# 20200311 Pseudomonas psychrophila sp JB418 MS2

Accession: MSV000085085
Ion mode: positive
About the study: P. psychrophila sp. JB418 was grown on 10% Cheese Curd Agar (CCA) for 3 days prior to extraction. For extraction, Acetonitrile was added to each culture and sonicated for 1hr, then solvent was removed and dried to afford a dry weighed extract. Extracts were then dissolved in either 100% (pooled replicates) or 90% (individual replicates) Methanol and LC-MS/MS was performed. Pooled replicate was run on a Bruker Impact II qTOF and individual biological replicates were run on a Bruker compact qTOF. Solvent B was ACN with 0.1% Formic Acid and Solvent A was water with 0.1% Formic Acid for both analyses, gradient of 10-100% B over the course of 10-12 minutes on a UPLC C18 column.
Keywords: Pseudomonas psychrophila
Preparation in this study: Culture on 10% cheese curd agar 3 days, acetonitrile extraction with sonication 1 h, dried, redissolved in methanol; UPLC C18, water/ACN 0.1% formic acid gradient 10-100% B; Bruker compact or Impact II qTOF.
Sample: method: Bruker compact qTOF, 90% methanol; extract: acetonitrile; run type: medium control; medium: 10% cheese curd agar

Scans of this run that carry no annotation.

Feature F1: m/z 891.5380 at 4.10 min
m/z 181.0612 (I 16) m/z 226.0809 (I 15) m/z 229.1549 (I 13) m/z 326.2061 (I 100) m/z 327.2115 (I 38) m/z 340.1712 (I 15) m/z 425.2480 (I 18) m/z 453.2443 (I 68)
m/z 454.2420 (I 26) m/z 538.3331 (I 35) m/z 549.2924 (I 16) m/z 566.3366 (I 81) m/z 567.3416 (I 27) m/z 650.3505 (I 15)

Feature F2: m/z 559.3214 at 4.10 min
m/z 155.1216 (I 14) m/z 159.0935 (I 19) m/z 185.1634 (I 100) m/z 213.1573 (I 27) m/z 214.1667 (I 20) m/z 244.0941 (I 23) m/z 263.1339 (I 37) m/z 322.1932 (I 26)
m/z 323.1787 (I 14) m/z 370.6773 (I 14) m/z 387.7120 (I 15) m/z 435.2684 (I 21) m/z 435.7207 (I 17) m/z 548.3406 (I 19)

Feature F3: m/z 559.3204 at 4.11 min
m/z 155.1242 (I 15) m/z 171.0783 (I 18) m/z 181.0534 (I 15) m/z 185.1649 (I 100) m/z 197.1382 (I 15) m/z 213.1624 (I 60) m/z 231.1332 (I 15) m/z 244.0875 (I 15)
m/z 263.1396 (I 36) m/z 322.1873 (I 17) m/z 435.2066 (I 16) m/z 435.2664 (I 19) m/z 435.7262 (I 19) m/z 453.2564 (I 23)

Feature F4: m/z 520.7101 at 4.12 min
m/z 181.0605 (I 8) m/z 270.1847 (I 9) m/z 292.1273 (I 14) m/z 311.2042 (I 8) m/z 350.1442 (I 13) m/z 351.1593 (I 14) m/z 371.1536 (I 8) m/z 379.1669 (I 9)
m/z 379.6648 (I 100) m/z 380.1671 (I 20) m/z 380.2463 (I 7) m/z 380.6743 (I 7) m/z 382.2947 (I 7) m/z 435.2833 (I 11)

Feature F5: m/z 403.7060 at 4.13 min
m/z 169.0958 (I 30) m/z 217.1363 (I 43) m/z 219.1495 (I 43) m/z 220.1498 (I 14) m/z 227.1083 (I 10) m/z 245.1156 (I 100) m/z 246.1253 (I 11) m/z 247.1423 (I 65)
m/z 248.1471 (I 13) m/z 288.1748 (I 13) m/z 296.1620 (I 19) m/z 300.1646 (I 10) m/z 316.1711 (I 11) m/z 318.1815 (I 25)

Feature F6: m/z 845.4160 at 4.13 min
m/z 146.0600 (I 12) m/z 183.1482 (I 100) m/z 188.0722 (I 41) m/z 189.0888 (I 20) m/z 199.0712 (I 12) m/z 205.0981 (I 18) m/z 211.1426 (I 45) m/z 212.1430 (I 13)
m/z 240.1297 (I 18) m/z 256.0909 (I 19) m/z 415.2326 (I 100) m/z 415.2868 (I 13) m/z 416.2342 (I 30) m/z 845.4069 (I 65)

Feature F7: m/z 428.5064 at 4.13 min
m/z 185.1095 (I 37) m/z 198.9654 (I 40) m/z 213.0369 (I 39) m/z 245.1094 (I 38) m/z 277.0024 (I 58) m/z 322.1893 (I 65) m/z 334.8067 (I 38) m/z 343.1346 (I 64)
m/z 345.1392 (I 48) m/z 357.1405 (I 100) m/z 366.1568 (I 87) m/z 373.1561 (I 36) m/z 407.6566 (I 81) m/z 422.2381 (I 43)

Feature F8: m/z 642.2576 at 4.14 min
m/z 150.0901 (I 21) m/z 154.1599 (I 15) m/z 164.1092 (I 17) m/z 216.1209 (I 19) m/z 263.1737 (I 14) m/z 481.2457 (I 14) m/z 500.7119 (I 18) m/z 501.2088 (I 100)
m/z 501.7085 (I 60) m/z 502.2085 (I 43) m/z 598.3268 (I 24) m/z 613.3220 (I 16) m/z 613.8333 (I 24) m/z 614.3193 (I 17)

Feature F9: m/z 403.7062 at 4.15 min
m/z 148.0609 (I 11) m/z 169.0991 (I 24) m/z 194.1213 (I 13) m/z 217.1336 (I 31) m/z 219.1480 (I 39) m/z 227.1040 (I 11) m/z 245.1154 (I 100) m/z 245.1664 (I 7)
m/z 246.1214 (I 9) m/z 247.1470 (I 32) m/z 296.1608 (I 7) m/z 300.1707 (I 9) m/z 316.1725 (I 8) m/z 318.1764 (I 20)

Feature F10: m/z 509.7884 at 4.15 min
m/z 158.1154 (I 27) m/z 166.0907 (I 34) m/z 175.1212 (I 27) m/z 183.1119 (I 100) m/z 211.1123 (I 45) m/z 228.1432 (I 86) m/z 244.0920 (I 42) m/z 322.1866 (I 46)
m/z 340.1649 (I 30) m/z 357.1902 (I 31) m/z 360.2227 (I 31) m/z 435.2739 (I 57) m/z 444.7247 (I 28) m/z 507.3057 (I 80)

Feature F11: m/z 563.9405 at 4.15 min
m/z 146.0617 (I 34) m/z 159.0940 (I 28) m/z 160.0953 (I 9) m/z 171.1086 (I 9) m/z 183.1484 (I 57) m/z 188.0726 (I 83) m/z 189.0772 (I 30) m/z 205.0971 (I 100)
m/z 206.1059 (I 12) m/z 211.1410 (I 11) m/z 247.1480 (I 9) m/z 263.1383 (I 10) m/z 415.2344 (I 9) m/z 415.2548 (I 15)

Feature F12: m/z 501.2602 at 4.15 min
m/z 155.0822 (I 12) m/z 183.1525 (I 9) m/z 213.0921 (I 24) m/z 217.1325 (I 12) m/z 230.1143 (I 100) m/z 231.1132 (I 8) m/z 245.1328 (I 9) m/z 337.2322 (I 21)
m/z 365.2199 (I 17) m/z 390.1780 (I 8) m/z 408.1983 (I 7) m/z 417.1884 (I 7) m/z 448.7218 (I 8) m/z 484.3026 (I 13)

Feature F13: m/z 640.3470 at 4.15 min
m/z 150.0892 (I 37) m/z 166.0864 (I 51) m/z 216.1273 (I 57) m/z 226.0909 (I 36) m/z 293.1859 (I 49) m/z 303.1784 (I 35) m/z 501.2149 (I 38) m/z 501.2576 (I 39)
m/z 501.7230 (I 47) m/z 598.3273 (I 88) m/z 598.8289 (I 57) m/z 613.3292 (I 75) m/z 613.8359 (I 100) m/z 614.3353 (I 34)

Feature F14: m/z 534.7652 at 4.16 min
m/z 150.0594 (I 46) m/z 180.0632 (I 20) m/z 199.0634 (I 16) m/z 216.0978 (I 22) m/z 224.0556 (I 19) m/z 435.2643 (I 35) m/z 470.7348 (I 16) m/z 492.7417 (I 100)
m/z 493.2403 (I 53) m/z 493.7481 (I 24) m/z 494.7638 (I 16) m/z 507.2606 (I 20) m/z 507.7385 (I 43) m/z 508.2466 (I 28)

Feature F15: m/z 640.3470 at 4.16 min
m/z 150.0914 (I 33) m/z 164.1049 (I 37) m/z 180.1002 (I 39) m/z 209.0537 (I 30) m/z 216.1217 (I 39) m/z 293.1840 (I 35) m/z 303.1776 (I 43) m/z 305.1546 (I 29)
m/z 311.1956 (I 29) m/z 598.3172 (I 95) m/z 598.8290 (I 70) m/z 604.3199 (I 31) m/z 613.3292 (I 100) m/z 613.8325 (I 78)

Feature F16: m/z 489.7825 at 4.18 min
m/z 173.1284 (I 54) m/z 174.1423 (I 12) m/z 198.1214 (I 25) m/z 201.1259 (I 17) m/z 229.1545 (I 76) m/z 230.1593 (I 18) m/z 326.2088 (I 100) m/z 327.2016 (I 26)
m/z 340.1618 (I 49) m/z 341.1539 (I 13) m/z 341.1978 (I 12) m/z 356.1921 (I 13) m/z 453.2467 (I 55) m/z 454.2477 (I 14)

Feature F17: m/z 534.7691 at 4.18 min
m/z 150.0567 (I 33) m/z 162.0517 (I 45) m/z 166.0836 (I 45) m/z 180.0654 (I 58) m/z 181.0578 (I 29) m/z 183.1052 (I 34) m/z 217.0816 (I 32) m/z 240.0943 (I 28)
m/z 305.1632 (I 32) m/z 322.1851 (I 42) m/z 419.2069 (I 34) m/z 492.7492 (I 100) m/z 493.2533 (I 28) m/z 507.7464 (I 28)

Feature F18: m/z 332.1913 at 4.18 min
m/z 155.1196 (I 19) m/z 175.1185 (I 74) m/z 201.1217 (I 100) m/z 211.1457 (I 15) m/z 220.0380 (I 16) m/z 236.8765 (I 19) m/z 253.1664 (I 43) m/z 254.8854 (I 23)
m/z 268.9478 (I 20) m/z 271.1833 (I 21) m/z 288.2039 (I 67) m/z 289.2271 (I 18) m/z 305.1555 (I 42) m/z 322.1790 (I 30)

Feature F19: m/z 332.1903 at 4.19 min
m/z 154.0040 (I 21) m/z 156.1187 (I 21) m/z 158.0921 (I 16) m/z 172.8609 (I 18) m/z 175.1201 (I 23) m/z 201.1231 (I 100) m/z 211.1471 (I 14) m/z 253.1602 (I 53)
m/z 263.1371 (I 15) m/z 270.1955 (I 16) m/z 288.2039 (I 38) m/z 289.2083 (I 32) m/z 305.1604 (I 62) m/z 322.1934 (I 25)

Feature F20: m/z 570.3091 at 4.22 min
m/z 156.0773 (I 38) m/z 169.1308 (I 26) m/z 186.1221 (I 21) m/z 197.1282 (I 41) m/z 217.1325 (I 62) m/z 219.1479 (I 100) m/z 245.1285 (I 20) m/z 247.1403 (I 67)
m/z 318.1847 (I 20) m/z 376.2296 (I 24) m/z 464.2490 (I 40) m/z 464.7497 (I 37) m/z 465.2362 (I 20) m/z 473.2905 (I 66)

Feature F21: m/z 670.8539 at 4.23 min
m/z 173.1284 (I 92) m/z 201.1237 (I 69) m/z 217.1350 (I 18) m/z 219.1501 (I 76) m/z 245.1294 (I 29) m/z 246.1319 (I 17) m/z 247.1463 (I 56) m/z 300.1933 (I 100)
m/z 301.1958 (I 16) m/z 439.7318 (I 33) m/z 521.2645 (I 23) m/z 618.8087 (I 22) m/z 634.3412 (I 33) m/z 635.3314 (I 19)

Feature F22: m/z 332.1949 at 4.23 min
m/z 155.1182 (I 8) m/z 156.1166 (I 12) m/z 158.0891 (I 11) m/z 175.1205 (I 24) m/z 185.1041 (I 13) m/z 201.1247 (I 76) m/z 218.8819 (I 11) m/z 228.1720 (I 12)
m/z 253.1694 (I 38) m/z 263.1375 (I 11) m/z 288.2010 (I 100) m/z 289.2088 (I 23) m/z 305.1619 (I 37) m/z 322.1853 (I 21)

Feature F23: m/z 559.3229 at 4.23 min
m/z 183.1105 (I 6) m/z 185.1649 (I 100) m/z 186.1694 (I 6) m/z 213.1592 (I 45) m/z 214.1610 (I 6) m/z 216.0976 (I 6) m/z 228.1337 (I 7) m/z 244.0947 (I 8)
m/z 244.1307 (I 5) m/z 322.1871 (I 12) m/z 327.2014 (I 7) m/z 328.2055 (I 5) m/z 435.2710 (I 11) m/z 548.3509 (I 6)

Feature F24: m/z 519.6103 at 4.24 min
m/z 155.0774 (I 57) m/z 167.0822 (I 24) m/z 169.1321 (I 59) m/z 181.0986 (I 55) m/z 185.1658 (I 32) m/z 197.1273 (I 33) m/z 217.1295 (I 23) m/z 292.1262 (I 100)
m/z 385.2212 (I 37) m/z 385.7162 (I 43) m/z 413.7226 (I 44) m/z 414.2379 (I 29) m/z 421.1750 (I 43) m/z 517.2347 (I 33)

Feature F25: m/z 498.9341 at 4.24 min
m/z 147.1141 (I 23) m/z 169.0954 (I 21) m/z 173.1322 (I 26) m/z 199.1105 (I 26) m/z 217.1331 (I 28) m/z 219.1484 (I 100) m/z 245.1304 (I 42) m/z 247.1490 (I 61)
m/z 258.1490 (I 26) m/z 361.2207 (I 17) m/z 400.7113 (I 18) m/z 428.1881 (I 18) m/z 467.2596 (I 28) m/z 467.7539 (I 18)

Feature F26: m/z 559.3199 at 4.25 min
m/z 185.1660 (I 100) m/z 186.1691 (I 13) m/z 199.0720 (I 10) m/z 200.1382 (I 7) m/z 213.1598 (I 54) m/z 216.1012 (I 16) m/z 226.0816 (I 7) m/z 228.1360 (I 7)
m/z 244.0939 (I 13) m/z 322.1840 (I 11) m/z 327.2025 (I 7) m/z 357.1757 (I 7) m/z 435.2665 (I 8) m/z 548.3484 (I 9)

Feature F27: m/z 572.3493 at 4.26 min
m/z 169.1000 (I 14) m/z 169.1359 (I 37) m/z 197.1246 (I 38) m/z 199.1082 (I 17) m/z 217.1331 (I 53) m/z 219.1510 (I 61) m/z 227.1014 (I 50) m/z 245.1302 (I 30)
m/z 247.1459 (I 19) m/z 258.1415 (I 13) m/z 326.1639 (I 21) m/z 376.2127 (I 37) m/z 473.2778 (I 100) m/z 474.2748 (I 39)

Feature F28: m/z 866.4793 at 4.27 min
m/z 167.0830 (I 12) m/z 209.0965 (I 11) m/z 226.1198 (I 54) m/z 227.1195 (I 24) m/z 327.1599 (I 13) m/z 355.1571 (I 100) m/z 356.1662 (I 21) m/z 396.2246 (I 19)
m/z 426.2310 (I 18) m/z 454.2375 (I 37) m/z 507.2567 (I 29) m/z 585.3289 (I 39) m/z 636.3030 (I 17) m/z 637.3375 (I 13)

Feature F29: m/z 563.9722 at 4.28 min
m/z 169.0983 (I 22) m/z 183.1137 (I 20) m/z 185.1664 (I 23) m/z 188.0725 (I 35) m/z 200.1157 (I 23) m/z 219.1477 (I 100) m/z 227.1102 (I 23) m/z 245.1253 (I 19)
m/z 247.1446 (I 92) m/z 248.1445 (I 32) m/z 318.1783 (I 32) m/z 451.7465 (I 24) m/z 458.2516 (I 25) m/z 481.9356 (I 20)

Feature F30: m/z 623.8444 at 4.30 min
m/z 156.1023 (I 9) m/z 183.1140 (I 30) m/z 201.1237 (I 100) m/z 211.1056 (I 14) m/z 226.0818 (I 8) m/z 228.1340 (I 16) m/z 229.1181 (I 77) m/z 230.1230 (I 8)
m/z 322.1873 (I 28) m/z 324.1913 (I 12) m/z 342.2017 (I 9) m/z 435.2687 (I 20) m/z 509.7806 (I 14) m/z 510.2838 (I 13)
